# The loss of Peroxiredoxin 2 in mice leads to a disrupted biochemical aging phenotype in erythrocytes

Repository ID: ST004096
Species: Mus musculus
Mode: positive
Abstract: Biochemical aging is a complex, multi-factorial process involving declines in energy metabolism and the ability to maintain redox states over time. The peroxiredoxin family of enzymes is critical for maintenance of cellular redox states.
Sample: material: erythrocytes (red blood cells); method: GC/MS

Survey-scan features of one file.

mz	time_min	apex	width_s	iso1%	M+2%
56.1	10.61	7.6e4	2	-	-
57.1	10.61	3.4e5	1	-	-
133.2	10.61	2.4e5	2	-	-
104.1	10.61	2.1e5	1	-	-
90.2	10.61	2.0e5	2	-	-
78.1	10.61	1.7e5	1	-	-
55.1	10.61	1.7e5	1	-	-
71.1	10.61	1.6e5	2	-	-
69.1	10.61	1.4e5	2	-	-
65.2	10.61	1.2e5	1	-	-
146.3	10.61	1.0e5	2	-	-
103.0	10.61	9.7e4	2	-	-
119.1	10.61	9.5e4	2	-	-
79.1	10.61	8.9e4	1	-	-
70.3	10.61	7.0e4	1	-	-
77.0	10.61	1.9e5	2	-	-
106.1	10.61	7.2e4	1	-	-
96.1	10.62	7.6e4	2	-	-
72.3	10.64	2.5e5	1	-	-
217.2	10.64	2.4e5	1	-	-
129.1	10.64	1.3e5	1	-	-
145.4	10.64	9.3e4	2	-	-
203.2	10.64	9.3e4	1	-	-
231.2	10.64	8.7e4	1	12	-
218.2	10.64	7.0e4	1	-	-
189.2	10.65	3.0e5	1	-	-
205.2	10.65	2.1e5	1	-	-
192.3	10.65	1.3e5	1	-	-
206.2	10.65	1.3e5	1	-	-
117.1	10.65	1.1e5	1	-	-
216.6	10.65	1.0e5	1	-	-
190.2	10.65	1.0e5	2	-	-
149.3	10.65	8.9e4	2	-	-
103.0	10.65	8.2e4	1	-	-
132.9	10.65	1.4e5	2	-	-
202.7	10.65	7.9e4	2	-	-
221.3	10.65	7.4e4	2	-	-
281.2	10.67	1.0e5	3	-	-
96.1	10.69	7.9e4	3	-	-
315.8	10.74	1.6e5	1	-	-
172.5	10.74	1.1e5	1	-	-
69.1	10.74	9.6e4	1	-	-
72.2	10.74	3.2e5	1	-	-
146.1	10.74	2.9e5	1	-	-
200.2	10.74	2.9e5	1	-	-
59.2	10.74	2.9e5	1	10	8
100.1	10.74	2.9e5	1	-	-
130.1	10.74	2.8e5	1	-	-
154.1	10.74	2.8e5	2	-	-
86.1	10.74	2.7e5	1	-	-
155.2	10.74	2.3e5	1	-	-
129.2	10.74	2.2e5	1	-	-
157.1	10.74	2.1e5	1	-	-
88.1	10.74	1.8e5	1	11	-
218.2	10.74	1.8e5	1	-	-
133.1	10.74	1.7e5	1	-	-
115.1	10.74	1.6e5	2	-	-
202.1	10.74	1.6e5	1	-	-
132.2	10.74	1.4e5	1	-	-
171.8	10.74	1.3e5	1	-	-
102.0	10.74	1.3e5	1	-	-
117.1	10.74	1.2e5	1	-	-
213.5	10.74	1.0e5	1	-	-
201.2	10.74	9.7e4	1	-	-
216.2	10.74	9.5e4	1	-	-
170.1	10.74	9.2e4	1	-	-
55.1	10.74	9.1e4	1	-	-
229.2	10.74	8.6e4	1	-	-
434.4	10.74	8.3e4	1	-	-
142.2	10.74	8.2e4	2	-	-
58.2	10.74	8.0e4	1	-	-
116.4	10.74	7.8e4	1	-	-
87.2	10.74	7.5e4	1	-	-
82.1	10.74	7.5e4	1	-	-
158.1	10.74	7.4e4	1	-	-
84.2	10.74	7.4e4	1	-	-
314.7	10.74	7.1e4	1	-	-
172.9	10.74	2.1e5	1	-	-
131.1	10.74	1.9e5	1	-	-
228.3	10.74	1.8e5	1	-	-
114.1	10.74	1.5e5	2	-	-
148.1	10.74	1.4e5	1	-	-
127.4	10.74	1.2e5	1	-	-
140.2	10.74	1.1e5	1	-	-
112.1	10.74	1.0e5	1	-	-
214.0	10.74	9.7e4	1	-	-
329.3	10.74	9.3e4	1	22	-
149.1	10.74	9.2e4	2	12	-
186.2	10.74	8.7e4	1	-	-
217.2	10.74	8.3e4	2	-	-
203.9	10.75	1.1e5	1	-	-
126.2	10.75	9.0e4	1	-	-
209.1	10.77	9.8e4	1	-	-
191.2	10.78	2.6e5	1	-	-
189.2	10.78	1.6e5	1	-	-
192.1	10.78	9.5e4	2	-	-
204.3	10.78	8.5e4	1	-	-
221.1	10.78	8.2e4	2	-	-
281.1	10.79	1.3e5	2	24	-
75.1	10.80	2.4e5	1	-	-
129.1	10.80	8.0e4	2	-	-
205.3	10.81	8.8e4	2	-	-
206.2	10.81	8.3e4	1	-	-
218.2	10.83	3.5e5	1	16	17
281.3	10.83	1.3e5	1	-	-
96.0	10.86	7.8e4	2	-	-
86.1	10.86	6.8e4	2	-	-
74.7	10.86	1.1e5	3	-	-
146.4	10.88	9.1e4	2	-	-
299.2	10.88	9.2e4	1	-	-
149.2	10.89	7.4e4	2	-	-
267.2	10.89	7.5e4	1	9	-
146.4	10.91	1.4e5	1	-	-
281.2	10.92	1.4e5	2	-	-
206.2	10.94	7.6e4	3	-	-
299.3	10.95	1.5e5	1	-	-
72.5	10.96	1.3e5	3	-	-
206.5	10.97	1.3e5	1	-	-
434.9	10.99	1.3e5	2	-	-
348.2	10.99	8.9e4	1	-	-
86.2	10.99	8.1e4	2	-	-
257.2	10.99	7.8e4	2	-	-
160.9	10.99	7.5e4	2	-	-
345.3	11.00	3.4e5	1	31	-
271.2	11.00	3.2e5	1	-	-
200.2	11.00	2.9e5	1	-	-
199.2	11.00	2.6e5	1	-	-
435.3	11.00	2.6e5	1	38	-
290.8	11.00	2.5e5	2	-	-
318.2	11.00	2.5e5	1	-	-
156.7	11.00	2.4e5	2	-	-
331.2	11.00	2.2e5	1	35	-
55.1	11.00	2.0e5	1	-	-
265.2	11.00	1.8e5	2	28	16
85.1	11.00	1.7e5	1	-	-
222.1	11.00	1.6e5	1	-	-
209.1	11.00	1.4e5	2	-	-
163.1	11.00	1.4e5	1	-	-
159.2	11.00	1.4e5	1	-	-
344.6	11.00	1.4e5	1	-	-
242.2	11.00	1.3e5	1	-	-
141.1	11.00	1.2e5	1	-	-
333.1	11.00	1.1e5	1	-	-
58.2	11.00	1.1e5	2	-	-
53.1	11.00	1.0e5	1	-	-
54.1	11.00	9.9e4	1	-	-
99.0	11.00	9.5e4	1	-	-
379.1	11.00	8.6e4	2	-	-
151.2	11.00	8.6e4	1	-	-
170.2	11.00	8.6e4	1	-	-
185.4	11.00	8.3e4	1	-	-
168.1	11.00	7.7e4	1	-	-
88.1	11.00	7.2e4	1	-	-
278.1	11.00	7.1e4	1	-	-
158.3	11.00	6.9e4	1	-	-
230.2	11.00	3.3e5	1	-	-
101.0	11.00	3.0e5	1	-	-
169.1	11.00	2.9e5	1	-	-
157.1	11.00	2.8e5	1	-	-
304.2	11.00	2.6e5	1	-	-
187.0	11.00	2.6e5	1	-	-
175.1	11.00	2.4e5	1	17	-
303.2	11.00	2.4e5	1	-	-
214.6	11.00	2.4e5	2	-	-
69.1	11.00	2.3e5	1	-	-
177.1	11.00	2.2e5	1	-	-
127.2	11.00	2.1e5	1	-	-
115.1	11.00	1.9e5	1	-	-
144.2	11.00	1.8e5	1	-	-
245.2	11.00	1.7e5	1	-	-
70.2	11.00	1.7e5	1	-	-
244.2	11.00	1.7e5	1	-	-
113.2	11.00	1.6e5	1	-	-
142.2	11.00	1.6e5	1	-	-
111.2	11.00	1.6e5	1	-	-
102.1	11.00	1.6e5	1	-	-
155.3	11.00	1.5e5	1	-	-
58.1	11.00	1.4e5	2	-	-
77.0	11.00	1.3e5	1	-	-
347.1	11.00	1.3e5	1	-	-
361.2	11.00	1.2e5	2	23	-
81.1	11.00	1.2e5	1	11	-
173.2	11.00	1.1e5	1	-	-
272.3	11.00	1.1e5	1	-	-
213.1	11.00	9.3e4	1	-	-
290.0	11.00	9.0e4	1	-	-
393.2	11.00	8.7e4	1	-	-
68.2	11.00	8.5e4	1	-	-
196.1	11.00	8.5e4	1	-	-
174.2	11.00	8.4e4	1	-	-
279.2	11.00	7.7e4	1	-	-
114.2	11.00	7.6e4	1	-	-
87.2	11.00	7.4e4	2	-	-
83.1	11.00	7.3e4	1	-	-
273.3	11.00	6.9e4	1	29	-
57.1	11.00	6.9e4	1	-	-
86.0	11.05	7.9e4	2	-	-
191.2	11.05	1.6e5	1	-	-
203.2	11.05	1.1e5	2	-	-
148.1	11.05	8.6e4	5	-	-
146.6	11.05	1.5e5	3	-	-
129.1	11.05	7.3e4	2	-	-
217.1	11.06	9.3e4	2	25	-
96.2	11.07	7.8e4	2	-	-
208.5	11.10	7.7e4	2	-	-
205.9	11.11	8.4e4	2	-	-
72.7	11.12	1.9e5	3	-	-
217.2	11.13	9.4e4	2	-	-
280.7	11.18	7.1e4	2	-	-
208.1	11.18	1.3e5	7	-	-
72.6	11.21	1.9e5	2	-	-
353.1	11.21	1.2e5	1	36	-
190.9	11.22	9.3e4	2	-	-
149.1	11.23	8.2e4	1	-	-
281.1	11.23	1.1e5	4	-	-
72.2	11.26	9.4e4	5	-	-
320.2	11.26	8.9e4	1	-	-
191.2	11.26	8.3e4	4	-	-
74.1	11.27	7.8e4	2	-	-
128.8	11.28	8.1e4	2	-	-
209.1	11.30	1.1e5	1	26	-
146.5	11.31	9.2e4	3	-	-
206.2	11.31	8.0e4	3	-	-
341.0	11.32	7.1e4	1	-	-
96.3	11.34	8.9e4	1	-	-
131.1	11.36	3.1e5	2	-	-
116.5	11.36	3.0e5	2	-	-
201.2	11.36	1.1e5	2	-	-
269.3	11.36	9.1e4	2	31	14
185.2	11.36	9.0e4	2	-	-
127.9	11.36	8.1e4	1	-	-
312.4	11.36	2.5e5	2	-	-
69.2	11.36	2.1e5	1	-	-
72.1	11.36	2.0e5	2	-	-
116.0	11.36	1.9e5	2	-	-
133.1	11.36	1.8e5	1	-	-
57.1	11.36	1.8e5	1	-	-
130.2	11.36	1.4e5	1	-	-
146.1	11.36	1.2e5	2	-	-
95.0	11.36	1.1e5	1	-	-
71.1	11.36	1.1e5	2	-	-
56.2	11.36	9.4e4	2	-	-
299.1	11.36	9.3e4	2	-	-
83.1	11.36	8.7e4	1	-	-
187.1	11.36	8.2e4	1	-	-
206.0	11.36	7.5e4	1	-	-
61.0	11.36	7.5e4	1	-	-
134.2	11.36	6.9e4	1	-	-
68.9	11.37	1.5e5	2	-	-
206.7	11.38	1.8e5	1	-	-
191.1	11.38	1.1e5	4	-	-
193.0	11.39	8.5e4	3	-	-
149.3	11.40	7.1e4	1	-	-
204.2	11.41	1.3e5	2	-	-
217.3	11.41	7.3e4	2	-	-
148.1	11.41	9.0e4	1	-	-
206.4	11.43	1.2e5	4	-	-
281.1	11.45	1.5e5	3	-	-
72.5	11.45	1.4e5	1	-	-
743.4	11.45	7.0e4	1	74	-
208.1	11.47	1.4e5	2	-	-
72.1	11.47	8.0e4	3	-	-
96.0	11.47	1.0e5	2	-	-
281.2	11.50	1.4e5	1	-	-
206.7	11.50	2.2e5	2	-	-
95.9	11.52	8.6e4	1	-	-
216.1	11.54	1.5e5	1	-	-
133.0	11.54	1.2e5	4	-	-
264.6	11.54	9.0e4	2	-	-
280.8	11.54	8.1e4	2	-	-
145.1	11.54	7.1e4	3	-	-
319.2	11.55	3.3e5	1	-	-
265.2	11.55	2.8e5	1	16	26
148.2	11.55	2.6e5	1	-	-
129.1	11.55	2.2e5	1	16	-
72.1	11.55	2.2e5	2	-	-
216.4	11.55	2.2e5	2	-	-
304.1	11.55	1.9e5	1	-	-
103.0	11.55	1.8e5	1	6	9
221.1	11.55	1.4e5	1	-	-
190.1	11.55	1.4e5	2	-	-
320.2	11.55	1.3e5	1	-	-
291.2	11.55	1.3e5	1	-	-
96.2	11.55	1.2e5	1	-	-
189.2	11.55	1.1e5	1	-	-
203.2	11.55	1.0e5	1	-	-
149.2	11.55	9.3e4	2	-	-
266.3	11.55	9.3e4	1	-	-
131.1	11.55	9.1e4	1	-	-
293.3	11.55	8.6e4	2	-	-
367.2	11.55	8.4e4	2	-	-
303.0	11.55	7.9e4	2	-	-
146.2	11.55	1.2e5	3	-	-
230.2	11.56	1.2e5	1	-	-
315.5	11.56	8.1e4	2	-	-
299.1	11.56	2.6e5	1	23	14
315.1	11.56	2.1e5	2	-	-
215.1	11.56	1.5e5	2	-	-
69.9	11.56	7.1e4	2	-	-
217.3	11.58	2.0e5	1	-	-
321.2	11.58	1.9e5	1	-	-
192.2	11.58	1.3e5	1	-	-
322.2	11.58	1.2e5	1	22	-
203.2	11.58	1.1e5	1	-	-
103.0	11.58	8.9e4	1	-	-
149.0	11.58	8.7e4	4	-	-
221.2	11.58	2.6e5	1	17	12
206.2	11.58	2.2e5	1	-	-
319.3	11.58	1.9e5	1	-	-
129.0	11.58	1.6e5	1	-	-
190.1	11.58	1.3e5	1	-	-
148.1	11.58	1.2e5	1	-	-
307.2	11.58	8.5e4	1	-	-
117.1	11.58	8.2e4	2	-	-
193.1	11.59	1.0e5	1	-	-
209.2	11.59	1.0e5	4	-	-
70.2	11.62	1.1e5	2	-	-
132.0	11.62	1.1e5	1	-	-
90.3	11.62	2.7e5	1	-	-
104.1	11.62	2.5e5	1	-	-
71.0	11.62	2.4e5	1	-	-
78.1	11.62	2.3e5	1	-	-
119.0	11.62	2.2e5	1	-	-
65.1	11.62	1.8e5	1	-	-
69.2	11.62	1.5e5	2	-	-
106.1	11.62	1.3e5	1	-	-
56.1	11.62	1.3e5	1	-	-
117.1	11.62	1.3e5	2	-	-
134.1	11.62	1.1e5	2	-	-
79.1	11.62	1.1e5	1	-	-
131.1	11.62	8.0e4	2	-	-
120.1	11.62	7.1e4	1	-	-
89.8	11.63	1.6e5	2	-	-
103.0	11.63	1.5e5	1	-	-
77.0	11.63	1.4e5	2	-	-
85.3	11.63	1.2e5	1	-	-
115.1	11.63	1.1e5	1	-	-
148.1	11.63	9.4e4	2	-	-
231.3	11.63	8.2e4	1	-	-
149.0	11.63	7.5e4	2	-	-
215.3	11.63	7.2e4	1	-	-
259.2	11.63	7.0e4	2	-	-
145.3	11.63	6.8e4	1	-	-
315.2	11.63	3.2e5	1	-	-
357.1	11.63	2.8e5	1	27	17
243.2	11.63	1.7e5	1	18	-
129.1	11.63	1.4e5	1	-	-
316.2	11.63	1.4e5	1	-	-
211.1	11.63	9.9e4	1	-	-
146.2	11.63	8.3e4	2	-	-
216.0	11.63	8.1e4	1	-	-
77.2	11.69	8.7e4	2	-	-
149.2	11.69	7.5e4	2	-	-
209.2	11.70	1.1e5	1	-	-
281.2	11.72	1.3e5	3	-	-
74.5	11.72	1.3e5	2	-	-
206.5	11.75	1.1e5	3	-	-
133.0	11.75	9.1e4	5	-	-
193.1	11.77	7.0e4	2	-	-
147.4	11.78	1.3e5	2	-	-
281.1	11.78	1.6e5	1	-	-
299.2	11.80	1.7e5	1	23	-
387.1	11.80	7.2e4	2	-	-
146.5	11.81	9.5e4	3	-	-
147.2	11.82	2.2e5	2	-	-
327.3	11.83	1.2e5	1	-	-
328.2	11.83	7.1e4	1	-	-
93.1	11.84	7.2e4	3	-	-
72.6	11.84	2.4e5	2	-	-
206.1	11.85	8.0e4	2	-	-
281.5	11.85	7.8e4	1	-	-
75.2	11.87	1.5e5	2	-	-
208.9	11.87	8.6e4	1	-	-
204.3	11.87	7.0e4	1	-	-
210.3	11.87	7.1e4	1	-	-
69.0	11.89	7.2e4	3	-	-
96.2	11.89	7.0e4	2	-	-
209.1	11.90	1.1e5	2	-	-
77.2	11.91	7.0e4	2	-	-
73.6	11.91	8.4e4	2	-	-
217.2	11.91	7.9e4	1	-	-
74.2	11.92	7.9e4	4	-	-
281.1	11.92	1.4e5	4	-	-
299.0	11.93	7.6e4	4	-	-
86.1	11.94	7.6e4	2	-	-
74.6	11.95	7.6e4	2	-	-
69.2	11.95	6.8e4	2	-	-
56.2	11.96	1.4e5	1	-	-
57.1	11.96	7.5e4	2	-	-
281.0	11.98	1.3e5	3	-	-
221.2	12.01	7.1e4	2	-	-
342.3	12.01	1.2e5	2	-	-
220.8	12.01	6.8e4	2	-	-
342.0	12.02	2.7e5	2	-	-
191.0	12.02	2.3e5	2	22	-
341.0	12.02	9.7e4	1	-	-
228.1	12.02	8.5e4	1	-	-
318.2	12.02	7.1e4	1	-	-
211.1	12.02	3.5e5	1	18	22
243.1	12.02	2.0e5	1	23	19
